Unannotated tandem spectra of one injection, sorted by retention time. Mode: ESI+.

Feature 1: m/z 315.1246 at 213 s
80.0520: 109
98.0619: 138
105.0350: 1000
106.0381: 111
115.9843: 94
126.0923: 127
137.9991: 100
142.0803: 117
149.0619: 543
155.0345: 150
158.0937: 104
163.0228: 106
165.0928: 148
173.0976: 123
175.0830: 136
204.9374: 117
214.9165: 127
217.0197: 131
217.0402: 86
246.1171: 83
269.1671: 96
299.2119: 96

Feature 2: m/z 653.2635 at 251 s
118.8447: 117
120.0853: 104
135.0056: 121
145.1031: 104
252.1506: 128
299.0779: 119
302.0623: 113
320.1129: 126
337.1059: 1000
338.1033: 158
341.2749: 110
354.1102: 113
355.1808: 121
365.1246: 110
365.2271: 110
366.9082: 104
424.8711: 115
426.8812: 110
436.9777: 115
458.1821: 139
532.2258: 117
593.2113: 134

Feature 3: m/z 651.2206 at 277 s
91.0560: 155
204.1414: 143
217.1396: 136
221.0646: 172
224.8311: 148
231.1006: 143
248.1981: 141
251.1506: 138
305.1514: 143
336.1600: 141
337.1022: 1000
338.1069: 227
382.1756: 167
394.1079: 169
464.8752: 146
473.3264: 141
478.2911: 198
509.9287: 162
561.3714: 150
568.2640: 136
613.2101: 134
648.4260: 162

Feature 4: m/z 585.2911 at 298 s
95.0829: 102
101.0647: 106
161.0062: 96
200.9757: 113
205.0285: 98
218.9595: 113
274.2752: 146
275.0790: 124
275.2736: 100
337.1045: 107
339.0785: 107
352.2271: 113
371.0890: 111
391.2091: 113
407.8643: 100
430.1315: 102
452.7620: 115
465.1755: 102
471.0762: 117
490.9904: 117
507.3153: 107
585.2877: 1000

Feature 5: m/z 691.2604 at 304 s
211.1102: 74
228.1310: 77
304.8324: 76
337.1115: 133
400.7382: 81
441.2013: 80
443.2454: 69
446.1756: 78
569.2461: 68
598.9672: 68
600.2424: 104
601.2363: 72
602.2288: 109
612.9222: 69
614.2526: 75
647.2480: 86
660.2406: 158
661.2557: 83
662.2437: 99
673.2533: 91
674.2492: 149
691.2610: 1000

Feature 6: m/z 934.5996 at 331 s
56.0349: 132
134.0973: 100
156.1033: 83
160.8754: 84
235.0920: 97
261.1952: 126
307.1610: 120
323.2319: 276
369.1241: 89
402.2706: 210
447.2474: 87
450.2582: 83
515.3608: 1000
516.3636: 281
529.3709: 152
563.2678: 86
590.9483: 83
628.4434: 311
629.4534: 165
727.0541: 83
731.8538: 87
934.6067: 143

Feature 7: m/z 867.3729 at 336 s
109.1395: 41
110.0739: 32
179.1039: 39
201.1592: 34
273.1344: 37
338.1023: 31
344.1269: 30
367.1672: 33
416.2040: 33
416.8175: 29
437.1883: 169
438.1951: 38
438.2719: 33
453.1676: 1000
454.1702: 141
454.8333: 30
455.1685: 115
456.1689: 43
506.2644: 30
562.3006: 30
577.0461: 34
820.6224: 30

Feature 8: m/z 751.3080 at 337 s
91.0485: 47
105.0705: 58
147.1190: 46
175.0331: 47
190.1057: 51
279.8639: 48
336.1897: 44
336.2662: 48
337.1068: 55
355.3307: 45
376.8940: 46
393.6588: 47
435.3753: 45
437.1953: 1000
437.2644: 56
437.8965: 46
438.1982: 568
439.2009: 154
590.6771: 44
596.9645: 51
600.8076: 47
723.2849: 45

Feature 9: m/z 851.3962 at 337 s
117.0916: 80
176.0681: 52
221.8104: 61
246.8693: 52
293.1398: 63
329.1525: 60
361.0226: 65
376.8014: 66
436.9944: 60
437.1944: 1000
438.1972: 239
439.1944: 113
453.1729: 59
497.3630: 56
498.7826: 61
517.2136: 54
605.8464: 65
644.9138: 53
675.1187: 78
681.0351: 54
687.0607: 59
797.1832: 61

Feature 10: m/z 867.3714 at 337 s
198.1454: 97
247.9011: 95
299.8484: 99
337.1088: 112
409.1021: 97
429.0236: 104
433.4570: 125
437.1968: 151
437.2520: 97
450.0638: 101
453.1692: 1000
454.1633: 299
455.1629: 285
455.2487: 127
457.0913: 106
512.2978: 108
524.1125: 114
532.1296: 106
565.1086: 140
699.3754: 103
750.3054: 202
830.3312: 104

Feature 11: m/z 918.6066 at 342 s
111.1358: 443
156.0956: 396
182.0849: 376
211.1476: 403
237.1044: 389
251.1319: 362
261.1913: 517
271.1371: 349
294.1002: 349
317.9681: 477
355.8627: 349
438.7702: 356
516.3728: 349
529.3727: 1000
535.9695: 356
592.0970: 349
606.9620: 403
632.3700: 349
657.2589: 383
721.0355: 517
727.9322: 470
918.6107: 362

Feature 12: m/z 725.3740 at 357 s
210.0547: 102
267.1266: 109
294.0393: 72
380.2903: 75
383.9896: 78
407.2391: 90
417.2401: 72
420.3164: 272
426.1017: 75
439.0125: 76
446.1635: 122
458.3974: 90
469.0602: 79
532.7356: 87
540.7811: 87
576.0776: 76
590.3348: 82
667.0708: 73
686.3738: 91
687.2960: 78
696.5037: 79
725.3710: 1000

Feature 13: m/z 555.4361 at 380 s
107.0891: 184
115.0805: 166
116.0678: 120
121.1021: 179
197.0723: 115
209.1161: 124
270.1626: 149
282.2732: 136
333.3018: 113
334.3005: 110
337.1069: 113
343.1280: 122
347.0496: 120
367.9443: 110
380.3171: 405
381.3204: 308
381.4185: 117
439.3853: 485
441.1886: 122
472.0649: 138
508.0142: 138
555.4349: 1000

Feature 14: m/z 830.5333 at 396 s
104.1078: 132
105.1131: 62
150.0798: 82
188.8550: 71
201.0208: 67
231.8900: 66
330.9721: 65
357.1479: 86
365.1317: 64
371.1670: 62
406.2799: 62
445.2667: 259
458.1665: 88
504.3426: 1000
505.3486: 274
515.3113: 70
549.7941: 71
562.2950: 66
640.2419: 62
719.3280: 65
809.3964: 64
827.0112: 67

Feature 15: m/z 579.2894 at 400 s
107.0870: 115
121.1003: 94
169.1011: 103
212.9741: 122
232.0021: 99
239.2364: 84
251.2452: 110
261.0659: 91
300.2992: 112
301.1422: 1000
302.1433: 160
305.9472: 110
317.1038: 105
353.2681: 324
354.2819: 106
355.1617: 93
369.1195: 106
437.7048: 93
462.3160: 94
471.2704: 86
503.3563: 89
577.2484: 96

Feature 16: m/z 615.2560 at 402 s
109.0667: 116
164.9216: 213
168.0971: 132
177.1061: 120
209.1420: 118
213.0699: 120
219.1008: 112
261.1526: 160
270.1919: 126
295.0110: 114
300.0237: 110
301.1369: 174
337.1045: 1000
337.1527: 124
338.1081: 337
338.2847: 116
339.1149: 160
355.1491: 128
396.2935: 112
498.2007: 120
512.0454: 126
580.3062: 114

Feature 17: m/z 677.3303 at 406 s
104.1088: 92
134.1016: 113
135.1095: 87
149.0953: 99
168.0404: 90
208.0023: 102
218.9949: 89
232.9054: 102
260.0424: 128
282.8412: 120
319.9456: 113
327.1717: 108
329.1595: 104
332.9317: 111
337.1050: 248
347.2162: 89
357.1756: 95
363.2150: 1000
364.2143: 238
387.2601: 90
484.0647: 94
657.4984: 111

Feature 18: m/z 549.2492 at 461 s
107.9673: 127
138.8927: 125
173.1082: 110
173.1292: 112
179.9936: 106
217.0756: 125
221.0947: 112
249.1642: 118
315.0228: 127
337.1045: 142
362.2098: 123
373.2145: 106
421.2449: 116
422.2369: 114
461.2959: 108
477.2234: 127
477.2755: 127
493.2515: 108
506.2602: 137
521.2515: 313
533.2540: 108
549.2517: 1000

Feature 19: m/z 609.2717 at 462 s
123.9410: 174
164.9321: 234
271.0197: 195
389.2543: 161
412.2929: 163
425.3633: 176
476.2065: 226
487.2151: 221
499.2108: 229
503.2353: 161
515.3126: 189
522.2574: 234
531.2405: 237
550.2468: 171
551.2539: 166
559.2437: 271
560.2372: 203
577.2446: 179
591.2595: 403
591.3197: 179
607.3696: 182
609.2688: 1000

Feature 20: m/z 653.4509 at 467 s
147.8094: 65
162.0929: 79
164.0805: 72
184.0781: 68
205.0289: 92
209.0762: 75
211.2548: 68
249.1422: 87
256.8153: 66
294.2199: 67
295.1822: 66
313.7610: 62
335.1847: 68
337.1034: 92
349.2115: 1000
350.2153: 237
351.0684: 63
351.2186: 106
365.1324: 70
450.1610: 62
579.2258: 62
651.4985: 67

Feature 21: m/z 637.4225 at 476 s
82.9592: 115
137.0574: 120
141.1082: 133
253.0257: 104
278.1639: 101
281.9728: 109
285.1327: 118
353.2093: 104
411.2519: 109
541.0579: 113
559.2363: 316
560.2422: 203
560.2896: 106
561.2451: 116
586.2745: 101
588.2495: 104
591.0250: 101
593.4001: 101
619.2557: 178
620.2684: 142
620.3314: 113
637.4219: 1000

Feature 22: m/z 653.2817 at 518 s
142.0755: 132
167.1089: 120
176.0654: 130
190.0152: 120
206.8972: 120
232.0779: 148
252.8769: 141
281.1389: 120
298.9608: 139
300.2098: 127
307.1620: 141
329.1020: 144
337.1038: 1000
399.2194: 134
409.0791: 188
410.0553: 125
485.0838: 134
534.3739: 139
541.1661: 259
597.2221: 176
598.2146: 224
653.2834: 188

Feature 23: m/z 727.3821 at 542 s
87.0460: 95
91.0601: 90
107.0893: 105
117.0897: 94
151.1488: 92
177.1754: 84
178.9020: 86
265.1874: 111
323.1544: 84
332.9144: 89
337.1052: 1000
338.1143: 136
339.1292: 176
387.1046: 92
388.7136: 90
429.2673: 92
452.7844: 97
493.3423: 87
515.3492: 108
534.6371: 89
537.0482: 86
539.2755: 84

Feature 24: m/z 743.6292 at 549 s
107.0521: 135
116.0764: 109
151.1510: 97
197.0026: 152
202.0708: 96
221.2009: 101
273.1310: 99
275.1881: 99
283.8452: 104
286.2650: 92
329.1633: 101
356.7710: 101
360.3277: 179
380.3170: 267
405.3755: 97
439.3925: 140
440.3954: 94
532.4827: 94
581.7062: 108
684.4528: 97
692.3594: 94
743.6292: 1000

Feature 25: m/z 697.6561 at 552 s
86.1063: 176
89.0585: 136
145.1055: 121
147.0178: 138
157.1032: 152
161.0266: 154
165.1338: 136
168.0406: 138
173.1474: 136
183.0574: 134
190.0976: 121
195.1018: 150
243.0490: 147
243.2133: 134
250.9117: 123
254.8345: 132
344.7985: 121
360.3246: 1000
361.3250: 471
363.2243: 121
375.9532: 127
529.4188: 134

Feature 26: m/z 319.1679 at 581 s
146.0936: 118
203.0043: 87
210.8185: 63
213.1170: 103
214.1121: 94
220.1171: 74
225.1116: 96
237.1106: 52
240.1290: 74
243.0890: 72
250.1595: 64
257.0922: 90
261.1111: 83
276.0889: 90
276.1418: 57
319.1692: 1000

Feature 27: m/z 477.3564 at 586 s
109.1039: 500
123.1188: 510
131.0051: 612
136.0884: 663
139.0705: 592
168.0402: 623
200.8657: 500
213.0058: 663
228.2322: 1000
233.0203: 541
256.2605: 521
284.3137: 571
295.8990: 531
297.2889: 510
306.9491: 612
337.1022: 786
341.2008: 623
354.3714: 531
379.3284: 653
421.2397: 531
455.3708: 531
475.3047: 500

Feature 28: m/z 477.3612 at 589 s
81.0692: 714
85.1041: 1000
104.0098: 762
109.1023: 738
123.0430: 798
126.1015: 893
135.8433: 726
144.1400: 857
171.1031: 774
184.8868: 619
218.1080: 667
256.2682: 964
284.2956: 952
299.1507: 607
322.8115: 702
331.6861: 631
335.2580: 667
337.1022: 643
348.1772: 655
354.3690: 607
399.7409: 655
418.1627: 655

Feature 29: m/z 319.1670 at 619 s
83.0499: 154
107.0616: 113
130.0744: 117
155.0645: 117
165.9217: 85
197.0779: 74
197.1062: 76
211.1279: 97
213.1140: 329
213.1401: 90
234.1088: 85
235.0922: 154
236.0044: 133
238.1039: 87
262.1630: 78
263.1198: 103
278.1513: 149
288.0912: 106
289.2700: 78
302.1872: 115
303.1521: 195
319.1656: 1000

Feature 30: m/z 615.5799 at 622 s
80.9511: 122
96.0509: 131
107.9674: 137
119.0878: 137
152.0152: 142
190.0200: 146
203.8951: 149
205.0747: 126
227.2077: 135
233.0277: 126
235.9190: 184
255.8800: 153
283.8431: 140
294.9129: 124
349.1534: 135
363.1604: 146
373.1646: 160
441.3777: 122
456.2002: 124
481.3888: 120
486.9393: 131
615.5786: 1000

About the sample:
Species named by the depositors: Porites
Acquired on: maXis
Sample: method: maXis QTOF
Project: Coral Interface Metabolomics
MassIVE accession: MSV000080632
